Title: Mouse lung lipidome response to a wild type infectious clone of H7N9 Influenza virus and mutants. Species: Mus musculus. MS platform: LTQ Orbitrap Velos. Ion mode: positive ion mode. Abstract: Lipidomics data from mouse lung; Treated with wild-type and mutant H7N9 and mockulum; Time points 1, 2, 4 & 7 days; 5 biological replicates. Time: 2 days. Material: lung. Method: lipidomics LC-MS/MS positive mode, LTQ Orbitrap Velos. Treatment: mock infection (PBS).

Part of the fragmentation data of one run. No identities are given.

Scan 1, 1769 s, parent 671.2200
415.278 245
506.176 628
520.188 420
551.361 212
573.561 941
586.089 278
611.529 202
613.385 221
652.630 160
653.476 999

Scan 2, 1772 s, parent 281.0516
151.140 89
205.178 63
221.122 422
223.075 113
235.214 139
245.230 244
253.248 84
262.268 82
263.192 999
264.039 105

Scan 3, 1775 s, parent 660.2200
224.973 300
357.003 447
359.047 302
372.062 383
373.115 999
374.072 568
375.070 659
447.057 400
449.081 386
597.089 710

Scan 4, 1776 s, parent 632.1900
375.180 346
533.329 292
559.356 270
573.325 260
587.367 238
595.854 205
597.107 566
613.637 562
614.537 999
615.508 524

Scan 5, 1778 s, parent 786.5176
184.051 312
208.043 44
601.575 999
645.615 98
699.529 99
723.597 60
727.520 84
742.606 46
768.531 150
769.548 70

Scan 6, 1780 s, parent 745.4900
203.130 50
219.122 999
219.984 32
560.509 51
671.779 43
672.493 139
685.564 35
701.836 33
727.625 183
728.434 436

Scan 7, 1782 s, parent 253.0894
169.011 127
177.106 77
193.089 104
195.034 434
207.234 182
210.988 766
217.195 230
225.159 80
235.142 999
236.143 60

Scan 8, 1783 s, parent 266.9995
123.164 88
155.080 136
169.174 260
193.167 84
211.090 225
221.215 122
225.175 142
231.193 201
239.273 86
249.172 999

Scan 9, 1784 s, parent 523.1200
239.087 233
281.137 229
283.047 313
299.068 270
446.165 397
459.814 283
460.478 289
477.395 191
504.667 483
505.350 999

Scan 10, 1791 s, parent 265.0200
123.095 56
151.054 92
178.979 62
191.101 76
205.054 124
208.947 96
219.156 79
223.037 114
237.186 58
247.276 999

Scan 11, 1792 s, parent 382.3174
103.072 999
175.096 500
322.176 40
323.225 517
324.017 41
337.182 332
341.188 419
354.421 57
364.302 418
365.351 189

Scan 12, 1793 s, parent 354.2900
103.024 999
175.003 707
266.919 233
309.185 36
337.189 330

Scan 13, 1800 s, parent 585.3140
194.988 999
372.166 188
374.121 504
509.291 171
522.396 267
527.218 247
540.415 421
541.303 172
567.244 670
568.285 378

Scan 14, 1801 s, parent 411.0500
216.956 999
217.825 20
231.036 23
329.243 214
351.164 32
355.206 825
369.211 24
392.279 30
393.252 108

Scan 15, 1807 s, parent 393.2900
71.072 202
113.073 343
114.053 273
148.937 802
149.937 723
150.945 440
263.106 177
280.108 691
281.086 999
375.299 193

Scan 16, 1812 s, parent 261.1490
177.067 82
179.153 88
201.124 258
203.099 164
205.175 85
215.163 125
219.079 184
225.203 95
243.222 999
244.210 366

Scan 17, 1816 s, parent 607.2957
216.971 130
323.242 128
413.254 999
413.878 73
589.534 22

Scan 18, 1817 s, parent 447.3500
85.083 131
141.053 543
288.354 127
289.109 717
307.114 351
387.228 70
388.251 59
402.270 126
429.369 171
431.024 999

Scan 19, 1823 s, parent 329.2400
175.029 90
197.024 41
250.912 529
252.938 999
255.129 62
268.308 147
269.122 46
284.130 97
311.089 258
312.183 62

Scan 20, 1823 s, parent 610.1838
149.045 142
221.085 257
239.095 131
281.052 148
285.010 284
299.062 183
355.071 999
400.986 111
415.038 84
418.996 72

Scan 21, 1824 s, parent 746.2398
124.938 104
125.000 61
142.948 115
161.011 37
184.074 999
185.077 76
210.926 38
326.320 35
463.220 456
465.234 211

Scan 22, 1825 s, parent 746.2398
183.955 396
236.971 970
238.011 519
355.035 715
356.014 999
371.016 907
372.128 903
684.060 692
711.426 375
729.481 584

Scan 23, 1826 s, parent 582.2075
371.070 999
501.327 33
519.291 206
524.199 38
526.198 91
536.700 54
537.354 177
538.385 53
564.354 131
566.216 54

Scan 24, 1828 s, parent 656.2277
206.922 64
222.964 225
297.000 43
355.025 340
371.048 999
371.882 26
429.059 49
431.082 41
445.087 437
593.099 373

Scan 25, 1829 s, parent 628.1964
222.983 212
341.265 999
342.337 295
371.069 655
445.146 185
565.484 195
583.257 126
593.025 178
610.438 161
611.442 132

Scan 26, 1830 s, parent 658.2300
222.980 333
355.028 199
357.023 402
371.060 591
372.039 386
373.075 999
445.202 180
446.142 167
447.091 549
595.122 686

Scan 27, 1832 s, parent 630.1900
345.418 167
357.113 148
371.109 166
373.036 228
447.268 160
585.416 796
595.337 211
611.452 223
612.476 999
613.467 191

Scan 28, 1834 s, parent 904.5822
719.634 276
786.872 195
816.568 206
817.557 999
818.679 296
819.511 253
856.665 286
859.871 199
868.513 200
886.676 885

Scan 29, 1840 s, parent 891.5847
219.185 589
607.303 406
706.694 897
770.512 326
804.737 495
833.610 339
845.665 458
846.676 307
861.678 653
873.548 999

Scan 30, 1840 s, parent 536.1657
149.045 721
167.056 163
221.084 124
225.043 91
281.052 780
299.062 999
326.966 99
344.977 373
359.029 121
415.037 128
